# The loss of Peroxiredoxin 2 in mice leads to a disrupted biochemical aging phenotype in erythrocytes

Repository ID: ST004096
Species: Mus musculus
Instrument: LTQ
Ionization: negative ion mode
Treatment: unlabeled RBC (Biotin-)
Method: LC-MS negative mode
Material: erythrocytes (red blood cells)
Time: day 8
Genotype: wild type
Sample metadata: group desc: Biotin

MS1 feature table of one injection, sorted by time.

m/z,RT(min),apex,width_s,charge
454.5,4.78,2.1e3,9,-
426.6,4.78,2.1e3,3,-
321.4,4.78,1.8e3,7,-
585.2,4.78,1.7e3,3,-
685.0,4.78,1.7e3,3,-
355.2,4.78,1.7e3,4,-
366.2,4.78,1.6e3,7,-
562.9,4.78,1.5e3,5,-
595.3,4.78,1.5e3,4,-
296.3,4.79,3.7e3,3,-
427.2,4.79,2.7e3,2,-
415.3,4.79,2.4e3,4,-
469.5,4.79,2.3e3,2,-
462.6,4.79,2.2e3,5,-
493.6,4.79,2.0e3,2,-
550.6,4.79,2.0e3,2,-
631.2,4.79,1.7e3,3,-
379.4,4.79,1.6e3,2,-
440.5,4.80,6.1e3,8,-
327.2,4.80,4.1e3,25,-
466.8,4.80,3.3e3,4,1
362.2,4.80,2.7e3,3,-
506.8,4.80,2.1e3,7,-
360.2,4.80,1.9e3,4,-
312.3,4.81,7.9e3,2,-
859.0,4.81,3.2e3,3,1
442.8,4.81,2.3e3,4,-
476.7,4.81,2.2e3,8,-
291.2,4.81,1.7e3,3,-
450.5,4.81,1.6e3,3,-
437.7,4.81,1.5e3,9,-
523.2,4.81,1.4e3,9,-
549.0,4.81,1.4e3,9,-
379.9,4.81,6.3e3,1,-
382.1,4.81,4.0e3,3,-
441.6,4.81,3.7e3,2,-
208.2,4.81,3.6e3,4,-
128.2,4.81,2.7e3,14,-
417.2,4.81,2.6e3,3,-
444.9,4.81,2.3e3,3,-
472.7,4.81,2.1e3,5,-
462.0,4.81,2.0e3,6,-
395.4,4.81,1.9e3,6,-
287.5,4.81,1.8e3,5,-
455.5,4.81,1.7e3,5,-
738.3,4.81,1.5e3,4,-
410.7,4.81,1.4e3,7,-
400.9,4.82,5.3e3,13,-
381.8,4.82,4.1e3,3,-
310.5,4.82,3.1e3,3,-
475.9,4.82,2.4e3,4,-
358.3,4.82,2.0e3,4,-
348.3,4.82,1.9e3,7,-
495.7,4.82,1.7e3,2,-
582.2,4.82,1.6e3,4,-
562.2,4.82,1.5e3,3,-
522.2,4.82,1.5e3,13,-
299.3,4.83,1.1e4,2,-
250.8,4.83,9.3e3,16,-
372.5,4.83,5.8e3,8,-
315.3,4.83,3.5e3,7,-
275.0,4.83,3.3e3,6,-
502.5,4.83,3.0e3,8,-
534.1,4.83,1.9e3,3,-
607.6,4.83,1.8e3,4,-
414.8,4.83,1.7e3,8,-
431.4,4.83,1.4e3,4,-
333.6,4.84,5.5e3,16,-
156.4,4.84,4.3e3,9,-
353.0,4.84,2.9e3,3,-
309.2,4.84,2.9e3,10,-
478.6,4.84,2.5e3,3,-
461.6,4.84,2.1e3,4,-
385.2,4.84,2.1e3,11,-
432.3,4.84,1.9e3,12,-
304.3,4.84,1.7e3,8,-
584.3,4.84,1.7e3,3,-
508.7,4.84,1.7e3,4,-
423.3,4.84,1.5e3,7,-
266.4,4.84,7.4e3,3,-
418.0,4.84,4.8e3,4,-
307.2,4.84,2.7e3,4,-
638.8,4.84,2.1e3,4,-
499.6,4.84,1.9e3,4,-
402.2,4.84,1.9e3,4,-
409.8,4.84,1.8e3,10,-
466.0,4.84,1.5e3,5,-
747.7,4.84,1.4e3,3,-
356.7,4.85,6.0e3,36,-
274.2,4.85,2.3e3,4,-
140.2,4.85,2.2e3,14,-
336.3,4.85,1.8e3,7,-
523.8,4.85,1.7e3,5,-
354.5,4.85,1.7e3,4,-
624.9,4.85,1.6e3,4,1
403.5,4.85,1.5e3,6,-
538.5,4.85,1.4e3,3,-
345.5,4.86,1.0e4,2,1
238.2,4.86,9.5e3,2,-
343.5,4.86,8.0e3,1,-
344.5,4.86,7.5e3,2,-
341.4,4.86,4.3e3,2,-
342.6,4.86,4.0e3,2,-
250.3,4.86,3.1e3,2,-
374.2,4.86,2.3e3,6,-
340.4,4.86,2.3e3,5,-
346.4,4.86,2.2e3,4,-
429.6,4.86,2.2e3,3,-
672.1,4.86,1.7e3,4,-
647.5,4.86,1.6e3,2,-
434.4,4.86,1.6e3,10,-
440.2,4.87,5.3e3,3,-
326.7,4.87,4.1e3,4,-
324.6,4.87,2.9e3,2,-
456.6,4.87,2.4e3,5,-
572.5,4.87,2.3e3,4,-
374.6,4.87,2.1e3,8,-
518.5,4.87,2.0e3,5,-
407.1,4.87,1.8e3,5,-
368.5,4.87,1.5e3,4,-
398.6,4.87,4.6e3,3,-
400.4,4.87,3.3e3,4,-
416.8,4.87,2.9e3,4,-
401.6,4.87,2.2e3,5,-
516.2,4.87,1.9e3,3,-
262.2,4.87,1.9e3,3,-
377.4,4.87,1.6e3,3,-
804.2,4.87,1.5e3,3,-
543.5,4.87,1.4e3,10,-
328.8,4.88,3.5e3,3,-
323.3,4.88,1.6e3,6,-
459.3,4.88,1.6e3,7,-
512.7,4.88,1.6e3,8,-
617.0,4.88,1.6e3,4,-
520.2,4.88,1.4e3,3,-
352.0,4.88,1.4e3,3,-
389.0,4.89,1.9e3,4,-
513.6,4.89,1.6e3,8,-
549.9,4.89,1.4e3,4,-
443.6,4.90,1.4e3,8,-
312.4,4.90,5.8e3,3,-
367.6,4.90,3.2e3,8,-
248.2,4.90,1.4e3,10,-
325.2,4.91,6.2e3,2,-
389.3,4.91,3.0e3,9,-
479.7,4.91,2.8e3,6,-
247.4,4.91,2.3e3,3,-
447.5,4.91,1.9e3,5,-
545.4,4.91,1.7e3,4,-
246.2,4.91,1.6e3,9,-
380.3,4.92,1.3e4,3,-
338.4,4.92,7.0e3,4,1
314.2,4.92,6.9e3,2,-
210.1,4.92,6.8e3,3,-
417.3,4.92,5.8e3,3,-
371.1,4.92,4.3e3,3,-
272.7,4.92,3.8e3,9,-
697.3,4.92,3.5e3,4,-
222.2,4.92,3.4e3,4,-
685.6,4.92,3.3e3,2,-
384.4,4.92,3.3e3,3,-
409.0,4.92,2.9e3,4,-
424.5,4.92,2.9e3,4,-
610.1,4.92,2.4e3,2,-
658.0,4.92,2.4e3,2,-
263.2,4.92,2.3e3,2,-
782.2,4.92,2.2e3,3,-
833.2,4.92,1.9e3,2,1
480.6,4.92,1.9e3,4,-
794.6,4.92,1.4e3,5,-
235.2,4.92,1.5e4,3,-
250.3,4.92,1.3e4,2,-
302.8,4.92,1.0e4,3,-
270.3,4.92,9.9e3,2,-
130.2,4.92,6.9e3,4,-
612.5,4.92,4.9e3,3,-
556.2,4.92,3.1e3,3,1
415.2,4.92,3.1e3,4,-
725.8,4.92,2.9e3,2,-
398.0,4.92,2.7e3,3,-
419.6,4.92,2.7e3,2,-
544.3,4.92,2.6e3,4,-
464.8,4.92,2.6e3,3,1
558.3,4.92,2.4e3,2,-
460.5,4.92,2.4e3,9,-
876.6,4.92,2.4e3,3,-
774.6,4.92,2.3e3,2,-
636.5,4.92,2.3e3,3,-
457.3,4.92,2.1e3,4,-
663.0,4.92,2.0e3,4,-
623.4,4.92,2.0e3,2,-
594.3,4.92,1.9e3,5,-
444.5,4.92,1.9e3,5,-
521.2,4.92,1.9e3,3,-
581.3,4.92,1.5e3,5,-
252.0,4.93,1.4e4,2,-
228.4,4.93,1.1e4,2,-
329.3,4.93,7.7e3,3,-
425.4,4.93,5.3e3,4,-
234.3,4.93,4.4e3,3,-
249.3,4.93,4.4e3,3,-
405.4,4.93,2.9e3,3,-
590.7,4.93,2.5e3,3,-
546.3,4.93,2.4e3,5,-
351.3,4.93,2.3e3,5,-
667.7,4.93,2.2e3,2,-
652.4,4.93,2.2e3,3,-
672.4,4.93,2.1e3,3,-
571.0,4.93,1.8e3,4,-
598.4,4.93,1.6e3,6,-
795.9,4.93,1.4e3,5,-
376.2,4.94,1.3e4,2,-
265.4,4.94,5.3e3,2,-
492.1,4.94,3.6e3,4,-
286.4,4.94,3.3e3,5,-
620.9,4.94,2.5e3,3,1
559.7,4.94,2.2e3,6,-
550.3,4.94,1.9e3,1,-
771.6,4.94,1.9e3,3,-
472.8,4.94,1.6e3,4,-
250.9,4.94,9.5e3,4,-
480.2,4.94,8.2e3,2,1
440.5,4.94,5.7e3,8,-
442.7,4.94,3.2e3,8,-
445.3,4.94,3.2e3,2,-
362.0,4.94,3.2e3,3,-
240.2,4.94,3.1e3,5,-
420.2,4.94,2.6e3,3,-
370.1,4.94,1.7e3,4,-
455.5,4.94,1.6e3,8,-
433.6,4.94,1.6e3,3,-
464.5,4.94,1.6e3,3,-
540.3,4.94,1.4e3,5,-
373.7,4.95,4.8e3,7,-
196.2,4.95,3.4e3,18,-
403.2,4.95,2.6e3,3,-
585.3,4.95,2.1e3,5,-
432.5,4.95,2.0e3,5,-
396.8,4.95,2.0e3,6,-
522.3,4.95,1.4e3,4,-
360.1,4.96,9.2e3,2,1
387.9,4.96,2.2e3,2,-
552.5,4.96,1.6e3,5,-
311.2,4.97,1.2e4,2,-
310.5,4.97,3.9e3,3,-
418.6,4.97,3.2e3,4,-
411.1,4.97,1.9e3,5,-
452.3,4.97,1.4e3,4,-
370.7,4.97,4.3e3,4,-
326.3,4.97,3.4e3,3,-
356.0,4.97,2.6e3,3,-
884.2,4.97,2.5e3,4,-
419.1,4.97,2.5e3,3,-
444.8,4.97,2.4e3,3,-
644.1,4.97,2.1e3,5,-
439.3,4.97,1.6e3,8,-
500.2,4.97,1.5e3,3,-
743.0,4.97,1.5e3,2,-
391.4,4.97,1.5e3,5,-
666.3,4.97,1.4e3,2,-
430.2,4.97,1.4e3,5,-
325.2,4.98,5.4e3,9,-
456.3,4.98,4.2e3,4,-
315.5,4.98,3.4e3,3,-
400.3,4.98,3.4e3,4,-
477.1,4.98,2.8e3,3,-
366.5,4.98,2.1e3,2,-
290.3,4.98,1.9e3,4,-
472.2,4.98,1.9e3,3,-
510.8,4.98,1.8e3,5,-
875.2,4.98,1.5e3,3,-
609.0,4.98,1.5e3,3,-
321.4,4.98,1.4e3,3,-
399.1,4.99,6.4e3,3,-
194.1,4.99,4.3e3,3,-
428.3,4.99,2.3e3,2,-
457.4,4.99,2.1e3,2,-
460.8,4.99,1.7e3,3,-
872.3,4.99,1.4e3,5,-
414.9,4.99,1.4e3,3,-
344.0,4.99,3.1e3,4,-
434.1,4.99,1.7e3,6,-
426.7,4.99,1.5e3,4,-
302.1,5.00,4.4e3,2,-
224.4,5.00,2.3e3,4,-
653.0,5.00,2.3e3,2,-
845.9,5.00,1.5e3,2,-
718.7,5.00,1.4e3,2,-
631.1,5.00,1.4e3,3,-
301.0,5.01,6.4e3,11,-
449.2,5.01,4.0e3,2,1
389.2,5.01,3.5e3,3,-
289.2,5.01,2.1e3,4,-
473.4,5.01,2.1e3,3,-
310.3,5.01,1.8e3,4,-
437.3,5.01,1.8e3,3,-
503.6,5.01,1.5e3,4,-
463.3,5.01,1.4e3,3,-
504.2,5.01,8.3e3,2,1
477.7,5.01,2.0e3,5,-
266.4,5.02,7.2e3,3,-
160.2,5.02,5.3e3,8,-
459.5,5.02,2.2e3,3,-
436.3,5.02,1.7e3,3,-
535.9,5.02,1.6e3,3,-
99.2,5.03,1.2e4,22,-
367.5,5.03,3.2e3,2,-
326.3,5.03,2.9e3,6,-
228.6,5.04,1.1e4,3,-
248.2,5.04,2.8e3,3,-
435.2,5.04,1.7e3,4,-
508.1,5.04,1.5e3,4,-
506.3,5.04,1.4e3,7,-
404.9,5.04,3.2e3,4,-
373.3,5.04,2.9e3,3,-
858.0,5.04,2.8e3,3,-
302.5,5.04,2.7e3,6,-
514.4,5.04,1.5e3,3,-
392.5,5.05,4.5e3,5,-
362.6,5.05,3.7e3,2,-
286.8,5.05,3.6e3,7,-
322.5,5.05,2.3e3,4,-
597.1,5.05,2.1e3,3,-
556.0,5.05,1.9e3,4,-
758.6,5.05,1.6e3,4,-
554.8,5.05,1.6e3,3,-
447.2,5.06,1.1e4,2,1
490.9,5.06,7.6e3,1,1
387.2,5.06,4.5e3,3,-
575.0,5.06,3.4e3,2,-
446.4,5.06,2.5e3,3,-
385.2,5.06,1.9e3,9,-
549.2,5.06,1.9e3,4,-
540.0,5.06,1.8e3,3,-
507.0,5.06,1.4e3,4,-
330.2,5.07,1.5e4,3,-
341.9,5.07,7.8e3,2,-
371.2,5.07,2.8e3,3,-
393.3,5.07,2.2e3,3,-
511.6,5.07,2.0e3,3,-
292.0,5.07,1.6e4,2,-
138.2,5.07,6.8e3,20,-
449.2,5.07,5.9e3,2,-
371.4,5.07,4.0e3,4,-
268.3,5.07,3.5e3,4,-
385.5,5.07,2.8e3,6,-
363.4,5.07,2.7e3,4,-
510.4,5.07,2.3e3,4,-
420.2,5.07,2.1e3,3,-
428.0,5.07,2.0e3,4,-
634.1,5.07,2.0e3,3,-
544.2,5.07,1.9e3,6,-
247.0,5.07,1.6e3,3,-
480.5,5.07,1.5e3,4,-
792.5,5.07,1.4e3,8,-
648.0,5.08,4.1e3,3,1
459.9,5.08,3.5e3,2,-
846.3,5.08,3.4e3,9,-
392.0,5.08,3.2e3,3,-
462.2,5.08,2.2e3,3,-
807.2,5.08,2.0e3,4,-
586.0,5.08,1.9e3,3,-
501.7,5.08,1.7e3,6,-
545.3,5.08,1.5e3,4,-
298.4,5.09,8.9e3,6,-
453.8,5.09,6.6e3,3,-
457.4,5.09,2.9e3,1,-
439.7,5.09,1.8e3,6,-
748.5,5.09,1.5e3,3,-
266.4,5.09,1.1e4,2,-
274.1,5.09,8.1e3,3,-
832.2,5.09,6.9e3,3,-
376.5,5.09,3.6e3,5,-
264.3,5.09,3.4e3,4,-
419.3,5.09,3.1e3,3,-
520.4,5.09,2.6e3,3,-
423.4,5.09,1.9e3,5,-
848.1,5.09,1.9e3,5,-
396.7,5.09,1.8e3,4,-
502.9,5.09,1.4e3,4,-
659.3,5.09,1.4e3,3,-
206.4,5.10,1.3e4,2,-
494.2,5.10,2.5e3,3,-
452.4,5.10,1.7e3,5,-
525.4,5.10,1.5e3,6,-
341.1,5.11,1.4e4,2,-
237.2,5.11,6.1e3,2,-
344.3,5.11,6.1e3,3,-
845.3,5.11,2.6e3,9,-
750.5,5.11,2.1e3,4,-
414.8,5.11,1.8e3,5,-
478.0,5.11,1.7e3,5,-
509.3,5.11,1.5e3,5,-
470.9,5.11,1.5e3,6,-
337.4,5.11,1.6e4,2,-
335.3,5.11,1.0e4,3,-
217.1,5.11,4.0e3,16,-
289.1,5.11,3.9e3,3,-
400.2,5.11,3.8e3,2,-
728.3,5.11,3.7e3,3,-
